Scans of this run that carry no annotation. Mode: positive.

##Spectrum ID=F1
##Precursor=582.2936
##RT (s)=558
peak_mz & Relative \\
574.3801 & 15 \\
572.3268 & 19 \\
565.3955 & 63 \\
564.2542 & 100 \\
538.9948 & 17 \\
537.9235 & 19 \\
536.7567 & 33 \\
523.9526 & 18 \\
523.3234 & 78 \\
522.3702 & 18 \\
520.5328 & 19 \\
514.3053 & 14 \\
507.3660 & 32 \\
506.5407 & 16 \\
505.5161 & 24 \\
496.5373 & 18 \\
495.3249 & 81 \\
487.0773 & 18 \\
485.0148 & 7 \\
444.4661 & 10 \\
441.4049 & 33 \\
336.3730 & 15 \\
296.0292 & 7 \\
266.2060 & 9 \\
254.1800 & 15 \\
224.0284 & 7 \\
195.9415 & 11 \\
179.1435 & 10 \\

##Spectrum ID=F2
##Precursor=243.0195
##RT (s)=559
peak_mz & Relative \\
225.0678 & 23 \\
200.9324 & 35 \\
163.9883 & 20 \\
159.0209 & 38 \\
155.1182 & 100 \\
146.1565 & 21 \\

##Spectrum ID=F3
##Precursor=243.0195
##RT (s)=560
peak_mz & Relative \\
226.2283 & 5 \\
225.1561 & 100 \\
224.2866 & 5 \\
210.0793 & 3 \\
206.2621 & 4 \\
202.9945 & 4 \\
202.1113 & 21 \\
200.9907 & 5 \\
198.9285 & 3 \\
197.1839 & 27 \\
187.1695 & 5 \\
185.1201 & 12 \\
183.0363 & 43 \\
179.0947 & 4 \\
171.0341 & 4 \\
158.0303 & 3 \\
155.1836 & 6 \\
154.0830 & 6 \\
103.0140 & 7 \\

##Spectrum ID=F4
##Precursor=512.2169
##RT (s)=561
peak_mz & Relative \\
503.7224 & 3 \\
495.4478 & 100 \\
494.3916 & 77 \\
493.4627 & 4 \\
492.2821 & 4 \\
485.8151 & 3 \\
480.7831 & 7 \\
477.4701 & 3 \\
470.0696 & 3 \\
466.3462 & 3 \\
454.4389 & 7 \\
453.2269 & 5 \\
452.3418 & 7 \\
426.3745 & 3 \\
418.9236 & 9 \\
377.9424 & 4 \\
371.3461 & 8 \\
361.4285 & 3 \\
360.4438 & 3 \\
317.3764 & 3 \\
257.1988 & 4 \\
256.2222 & 3 \\
255.2773 & 5 \\
235.1793 & 3 \\
233.1983 & 3 \\
191.1016 & 2 \\
184.0865 & 14 \\
126.1106 & 4 \\

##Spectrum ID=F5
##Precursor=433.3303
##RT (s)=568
peak_mz & Relative \\
416.3966 & 4 \\
415.3486 & 100 \\
401.2234 & 3 \\
397.3352 & 90 \\
388.2256 & 18 \\
387.2676 & 5 \\
379.3120 & 21 \\
373.2157 & 4 \\
361.4205 & 2 \\
341.0209 & 7 \\
323.0135 & 8 \\
320.9346 & 10 \\
297.3027 & 3 \\
283.2927 & 3 \\
271.2755 & 2 \\
251.2194 & 4 \\
217.1481 & 3 \\
215.0993 & 2 \\
197.1886 & 2 \\

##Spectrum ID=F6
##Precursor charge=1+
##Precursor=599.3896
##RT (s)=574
peak_mz & Relative \\
581.4802 & 4 \\
546.9807 & 4 \\
537.3829 & 5 \\
500.4341 & 3 \\
499.4062 & 81 \\
467.4808 & 29 \\
459.3622 & 9 \\
385.3491 & 24 \\
302.2067 & 30 \\
298.2313 & 100 \\
242.1156 & 4 \\
216.1092 & 65 \\
202.1500 & 4 \\
184.1269 & 66 \\
166.1269 & 5 \\
159.0433 & 5 \\

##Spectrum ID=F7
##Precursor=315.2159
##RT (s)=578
peak_mz & Relative \\
313.0825 & 4 \\
298.3648 & 12 \\
297.2043 & 42 \\
279.2769 & 5 \\
272.9739 & 42 \\
271.0885 & 6 \\
269.2893 & 43 \\
257.1243 & 3 \\
256.0882 & 8 \\
255.0928 & 18 \\
254.1010 & 10 \\
239.1831 & 6 \\
232.9907 & 4 \\
219.0956 & 14 \\
213.2017 & 3 \\
211.1923 & 8 \\
205.1638 & 22 \\
203.0878 & 10 \\
195.2437 & 6 \\
188.0799 & 4 \\
187.0710 & 100 \\
184.1993 & 3 \\
183.0977 & 14 \\
155.1929 & 10 \\
147.0584 & 6 \\
128.9174 & 6 \\
117.0490 & 5 \\
83.0965 & 24 \\

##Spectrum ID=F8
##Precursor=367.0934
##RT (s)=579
peak_mz & Relative \\
358.6772 & 24 \\
350.3940 & 30 \\
349.2323 & 100 \\
341.1014 & 13 \\
340.1685 & 34 \\
339.3143 & 8 \\
332.2035 & 7 \\
331.2832 & 30 \\
324.7841 & 24 \\
321.2883 & 12 \\
311.3665 & 6 \\
309.1347 & 70 \\
307.1225 & 31 \\
293.1967 & 6 \\
291.1158 & 8 \\
285.1583 & 6 \\
279.2330 & 13 \\
277.2560 & 6 \\
275.2684 & 7 \\
269.0598 & 8 \\
267.1073 & 7 \\
247.2114 & 7 \\
233.1833 & 8 \\
229.0083 & 9 \\
227.9850 & 6 \\
170.9532 & 7 \\
137.0486 & 6 \\
104.1444 & 10 \\

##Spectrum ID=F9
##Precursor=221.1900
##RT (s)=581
peak_mz & Relative \\
204.1838 & 20 \\
203.1469 & 100 \\
180.0390 & 10 \\
179.1033 & 9 \\
175.0435 & 13 \\
161.1208 & 11 \\
151.0703 & 53 \\
149.1293 & 17 \\
137.1646 & 9 \\
133.0297 & 20 \\
109.0035 & 6 \\
107.0787 & 7 \\
102.0859 & 21 \\

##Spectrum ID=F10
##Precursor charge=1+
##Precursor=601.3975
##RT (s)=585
peak_mz & Relative \\
593.1306 & 16 \\
589.7892 & 20 \\
584.5719 & 100 \\
583.4643 & 77 \\
567.1113 & 12 \\
559.2026 & 10 \\
543.5483 & 12 \\
534.2184 & 18 \\
533.1508 & 14 \\
527.7394 & 13 \\
517.5146 & 9 \\
508.7519 & 24 \\
501.4899 & 54 \\
500.5222 & 27 \\
492.9005 & 10 \\
479.7695 & 10 \\
469.4815 & 15 \\
402.2900 & 26 \\
387.3717 & 29 \\
319.2292 & 12 \\
303.2482 & 18 \\
302.2913 & 9 \\
300.3029 & 73 \\
299.2984 & 84 \\
298.3001 & 57 \\
218.1853 & 15 \\
185.1234 & 73 \\
184.1048 & 51 \\

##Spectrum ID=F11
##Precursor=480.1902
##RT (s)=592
peak_mz & Relative \\
472.1342 & 10 \\
463.2854 & 100 \\
462.2149 & 20 \\
445.3030 & 2 \\
438.4180 & 3 \\
435.5198 & 4 \\
433.4402 & 5 \\
421.9561 & 3 \\
420.3474 & 6 \\
419.3523 & 14 \\
391.3571 & 4 \\
389.3346 & 3 \\
339.3188 & 7 \\
334.8438 & 4 \\
328.7544 & 3 \\
297.2617 & 2 \\
295.8666 & 4 \\
280.1647 & 2 \\
251.7889 & 3 \\

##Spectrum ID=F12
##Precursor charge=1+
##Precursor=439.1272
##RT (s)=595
peak_mz & Relative \\
439.1277 & 63 \\
398.0714 & 3 \\
383.0648 & 5 \\
313.1196 & 100 \\
290.8858 & 3 \\
283.1087 & 11 \\
257.0591 & 4 \\
250.3053 & 2 \\
227.0474 & 7 \\
209.0560 & 4 \\
195.0413 & 43 \\
179.0471 & 9 \\
173.8115 & 2 \\
171.9066 & 2 \\
165.0319 & 6 \\
127.0155 & 9 \\
99.1325 & 2 \\
99.0837 & 2 \\

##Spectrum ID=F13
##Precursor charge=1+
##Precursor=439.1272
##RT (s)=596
peak_mz & Relative \\
429.8681 & 16 \\
422.4216 & 82 \\
421.3206 & 77 \\
418.2630 & 13 \\
417.0937 & 11 \\
416.3315 & 19 \\
403.2494 & 19 \\
394.3166 & 11 \\
383.0313 & 15 \\
378.9968 & 18 \\
369.3495 & 10 \\
357.0818 & 9 \\
353.3034 & 9 \\
351.3375 & 12 \\
336.0923 & 13 \\
327.1238 & 18 \\
313.1750 & 100 \\
283.0380 & 9 \\
281.2588 & 9 \\
267.2197 & 14 \\
263.1563 & 20 \\
257.0329 & 19 \\
254.2006 & 9 \\
253.2119 & 45 \\
245.2323 & 13 \\
195.0422 & 18 \\
181.0487 & 11 \\
145.0730 & 12 \\

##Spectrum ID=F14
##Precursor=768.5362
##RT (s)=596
peak_mz & Relative \\
768.5352 & 100 \\
585.3734 & 20 \\
570.8097 & 2 \\
552.7239 & 4 \\
467.3480 & 25 \\
465.6903 & 3 \\
456.2959 & 2 \\
452.9855 & 3 \\
433.2205 & 2 \\
385.3736 & 2 \\
385.2689 & 40 \\
302.1954 & 12 \\
295.2257 & 3 \\
202.1057 & 6 \\
184.1694 & 11 \\
184.0728 & 14 \\
153.9473 & 2 \\
149.9317 & 3 \\
146.9655 & 3 \\
136.0198 & 2 \\
123.1173 & 4 \\
102.0910 & 50 \\

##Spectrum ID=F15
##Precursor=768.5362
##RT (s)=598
peak_mz & Relative \\
751.5681 & 3 \\
750.7120 & 14 \\
749.1309 & 3 \\
740.8525 & 5 \\
724.3221 & 3 \\
721.9404 & 6 \\
711.6310 & 3 \\
709.7369 & 4 \\
708.7061 & 6 \\
707.8820 & 2 \\
670.6265 & 7 \\
668.7176 & 5 \\
645.5533 & 2 \\
627.6586 & 70 \\
586.5240 & 3 \\
585.4909 & 64 \\
523.7693 & 2 \\
485.5416 & 5 \\
468.5684 & 4 \\
467.4604 & 100 \\
402.2003 & 3 \\
401.0893 & 7 \\
385.3600 & 72 \\
345.4168 & 4 \\
324.3036 & 7 \\
302.3000 & 15 \\
252.2538 & 2 \\
184.1330 & 8 \\

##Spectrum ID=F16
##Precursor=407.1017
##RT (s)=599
peak_mz & Relative \\
399.0669 & 11 \\
398.2285 & 7 \\
390.3393 & 9 \\
389.2485 & 100 \\
387.1441 & 11 \\
385.9342 & 5 \\
383.1191 & 8 \\
381.0278 & 10 \\
379.1887 & 4 \\
375.4497 & 4 \\
371.4542 & 21 \\
365.0964 & 4 \\
363.1046 & 4 \\
362.2582 & 6 \\
351.1757 & 5 \\
349.2316 & 21 \\
347.2605 & 26 \\
338.0880 & 6 \\
337.2985 & 5 \\
314.2798 & 5 \\
287.2079 & 5 \\
279.1934 & 4 \\
275.3050 & 5 \\
255.2246 & 3 \\
190.1002 & 9 \\
185.1548 & 4 \\
181.1767 & 3 \\
154.9551 & 5 \\

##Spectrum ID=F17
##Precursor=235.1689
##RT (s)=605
peak_mz & Relative \\
217.9103 & 4 \\
217.2123 & 100 \\
207.0376 & 10 \\
199.1523 & 11 \\
193.0788 & 11 \\
189.1345 & 11 \\
180.1824 & 17 \\
179.1564 & 2 \\
175.1213 & 9 \\
165.1752 & 6 \\
159.1057 & 7 \\
147.1715 & 5 \\
139.0295 & 8 \\
137.1584 & 3 \\
136.1591 & 5 \\
134.9041 & 19 \\
123.1584 & 2 \\
120.9404 & 17 \\
118.0613 & 7 \\

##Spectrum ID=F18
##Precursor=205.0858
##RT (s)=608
peak_mz & Relative \\
187.0954 & 4 \\
177.0253 & 6 \\
164.0143 & 17 \\
163.0700 & 67 \\
159.9748 & 4 \\
149.0237 & 6 \\
145.0750 & 100 \\
144.1131 & 12 \\
142.9322 & 6 \\
131.1767 & 6 \\

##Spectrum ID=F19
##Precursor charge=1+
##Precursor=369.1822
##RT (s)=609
peak_mz & Relative \\
369.1779 & 8 \\
327.0769 & 7 \\
320.7375 & 3 \\
313.1196 & 100 \\
257.0569 & 19 \\
256.0075 & 3 \\
221.0803 & 17 \\
190.1686 & 3 \\
189.1649 & 4 \\
167.0335 & 3 \\
163.9855 & 3 \\
158.0437 & 3 \\
149.0233 & 42 \\
119.0489 & 5 \\
99.9593 & 2 \\
98.9978 & 3 \\

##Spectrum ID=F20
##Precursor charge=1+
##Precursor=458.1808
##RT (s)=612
peak_mz & Relative \\
450.3701 & 4 \\
441.2507 & 100 \\
440.2854 & 16 \\
438.7600 & 3 \\
416.3866 & 5 \\
394.3724 & 2 \\
387.1611 & 11 \\
369.2806 & 18 \\
270.2224 & 2 \\

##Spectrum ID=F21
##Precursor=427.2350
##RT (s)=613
peak_mz & Relative \\
419.4526 & 5 \\
411.3300 & 3 \\
410.3003 & 10 \\
409.4003 & 22 \\
401.1107 & 3 \\
397.9437 & 3 \\
397.2145 & 3 \\
391.3737 & 5 \\
386.2443 & 3 \\
367.0987 & 10 \\
341.3129 & 4 \\
334.8812 & 9 \\
334.1724 & 47 \\
326.0030 & 6 \\
315.3400 & 13 \\
306.2714 & 4 \\
287.2664 & 16 \\
273.1602 & 4 \\
269.1614 & 100 \\
251.1402 & 5 \\
247.0736 & 3 \\
203.0659 & 4 \\
199.1843 & 3 \\
185.2034 & 10 \\
173.0275 & 5 \\
129.0870 & 15 \\
119.1002 & 4 \\
111.0412 & 4 \\

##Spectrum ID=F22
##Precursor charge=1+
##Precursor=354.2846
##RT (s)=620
peak_mz & Relative \\
345.2600 & 5 \\
337.3423 & 43 \\
336.4015 & 27 \\
312.3799 & 4 \\
283.3318 & 3 \\
222.1681 & 3 \\
218.1950 & 2 \\
175.0254 & 49 \\
130.1149 & 3 \\
103.0371 & 100 \\

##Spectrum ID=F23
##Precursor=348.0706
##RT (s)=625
peak_mz & Relative \\
339.1823 & 8 \\
330.2033 & 17 \\
322.0045 & 7 \\
316.2640 & 3 \\
306.2373 & 10 \\
304.1016 & 4 \\
289.1786 & 3 \\
288.1065 & 2 \\
248.1963 & 3 \\
239.2723 & 3 \\
217.2572 & 8 \\
206.0932 & 5 \\
194.1499 & 3 \\
177.1255 & 2 \\
140.1641 & 4 \\
136.0159 & 100 \\
130.9189 & 3 \\
121.0708 & 3 \\
103.0573 & 3 \\

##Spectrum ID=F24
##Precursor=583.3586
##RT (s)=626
peak_mz & Relative \\
566.2437 & 6 \\
565.3331 & 10 \\
552.6778 & 5 \\
539.9856 & 3 \\
539.2323 & 5 \\
531.3871 & 4 \\
525.4484 & 5 \\
523.2821 & 5 \\
522.2186 & 100 \\
516.6914 & 11 \\
507.0995 & 9 \\
497.4092 & 4 \\
493.1827 & 4 \\
490.8330 & 15 \\
477.0728 & 4 \\
460.4282 & 5 \\
459.2382 & 7 \\
455.4231 & 11 \\
454.4616 & 8 \\
423.3444 & 4 \\
413.9612 & 7 \\
409.2365 & 3 \\
395.2918 & 4 \\
388.4612 & 5 \\
339.8347 & 4 \\
334.9359 & 4 \\
306.2538 & 3 \\
206.1099 & 4 \\

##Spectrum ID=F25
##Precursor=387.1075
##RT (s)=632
peak_mz & Relative \\
378.2281 & 11 \\
369.4118 & 20 \\
368.7737 & 16 \\
361.1366 & 4 \\
357.1860 & 4 \\
345.0232 & 7 \\
343.2414 & 3 \\
341.2509 & 3 \\
339.3368 & 8 \\
331.2097 & 100 \\
329.3228 & 5 \\
324.9541 & 5 \\
311.7518 & 7 \\
295.2530 & 4 \\
259.3112 & 4 \\
257.1164 & 3 \\
235.1157 & 3 \\
229.2233 & 3 \\
202.1700 & 3 \\
200.1383 & 3 \\
193.1788 & 3 \\
159.1686 & 5 \\
131.0846 & 3 \\
126.9617 & 3 \\
116.0090 & 4 \\
105.0431 & 11 \\
97.0808 & 4 \\
96.0852 & 3 \\

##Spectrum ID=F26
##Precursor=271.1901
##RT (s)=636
peak_mz & Relative \\
254.2294 & 20 \\
253.2417 & 100 \\
247.1736 & 8 \\
243.2079 & 9 \\
235.2290 & 42 \\
231.0949 & 3 \\
229.1393 & 21 \\
212.0760 & 4 \\
211.0625 & 52 \\
203.2353 & 14 \\
185.0804 & 10 \\
183.1572 & 9 \\
173.2023 & 15 \\
169.2016 & 35 \\
167.0181 & 21 \\
160.9961 & 17 \\
158.9816 & 55 \\
155.0150 & 14 \\
147.1247 & 14 \\
129.0964 & 13 \\
128.0454 & 5 \\
69.0708 & 9 \\

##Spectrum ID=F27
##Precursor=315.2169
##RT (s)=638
peak_mz & Relative \\
315.2125 & 100 \\
297.2213 & 5 \\
269.1900 & 5 \\
248.8925 & 4 \\
218.1377 & 3 \\
210.8055 & 4 \\
188.0612 & 4 \\
187.1130 & 7 \\
155.1063 & 7 \\
122.9509 & 3 \\
113.0956 & 13 \\
109.0644 & 4 \\
98.1186 & 3 \\
97.0645 & 12 \\

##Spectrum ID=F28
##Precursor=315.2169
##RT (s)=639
peak_mz & Relative \\
298.1146 & 4 \\
297.2779 & 100 \\
295.1480 & 8 \\
291.1852 & 5 \\
283.2151 & 30 \\
279.2944 & 27 \\
273.2238 & 60 \\
269.1711 & 46 \\
267.2671 & 18 \\
259.1205 & 10 \\
258.3079 & 16 \\
257.1609 & 7 \\
255.1016 & 33 \\
241.1343 & 10 \\
227.9392 & 6 \\
219.2622 & 21 \\
215.1497 & 20 \\
212.2670 & 9 \\
197.2185 & 14 \\
187.1519 & 21 \\
185.0559 & 20 \\
180.1039 & 8 \\
145.0322 & 3 \\
137.1033 & 7 \\
116.9389 & 12 \\
98.1031 & 13 \\
84.9778 & 5 \\
83.0472 & 13 \\

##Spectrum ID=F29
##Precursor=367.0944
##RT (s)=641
peak_mz & Relative \\
350.3407 & 7 \\
349.3420 & 87 \\
348.4325 & 20 \\
347.1707 & 5 \\
340.0756 & 45 \\
337.0435 & 3 \\
332.4064 & 4 \\
327.2577 & 3 \\
326.0887 & 3 \\
325.0543 & 11 \\
324.3442 & 9 \\
309.0609 & 100 \\
308.0920 & 36 \\
307.1249 & 37 \\
305.3423 & 4 \\
293.3150 & 4 \\
279.3077 & 3 \\
274.2070 & 4 \\
259.1653 & 3 \\
247.2922 & 5 \\
241.2550 & 3 \\
239.1871 & 4 \\
222.7582 & 3 \\
211.0779 & 4 \\
205.0574 & 7 \\
191.2310 & 3 \\
163.1618 & 3 \\
133.1651 & 3 \\

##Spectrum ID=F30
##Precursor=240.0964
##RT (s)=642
peak_mz & Relative \\
240.0954 & 100 \\
223.0518 & 6 \\
222.0849 & 58 \\
209.0538 & 55 \\
208.0493 & 2 \\
205.0413 & 9 \\
195.0566 & 15 \\
194.1532 & 2 \\
194.0722 & 2 \\
191.0428 & 4 \\
181.1699 & 12 \\
181.0593 & 37 \\
179.0629 & 3 \\
179.0257 & 7 \\
177.0468 & 5 \\
165.0280 & 4 \\
154.0232 & 4 \\
135.1157 & 1 \\
127.0121 & 27 \\
125.0146 & 6 \\
116.9855 & 3 \\
98.9750 & 21 \\
91.8717 & 1 \\

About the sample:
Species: Papio anubis
Instrument: LTQ Orbitrap Velos (Thermo Scientific)
Run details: material: fetal cardiac tissue
Dataset: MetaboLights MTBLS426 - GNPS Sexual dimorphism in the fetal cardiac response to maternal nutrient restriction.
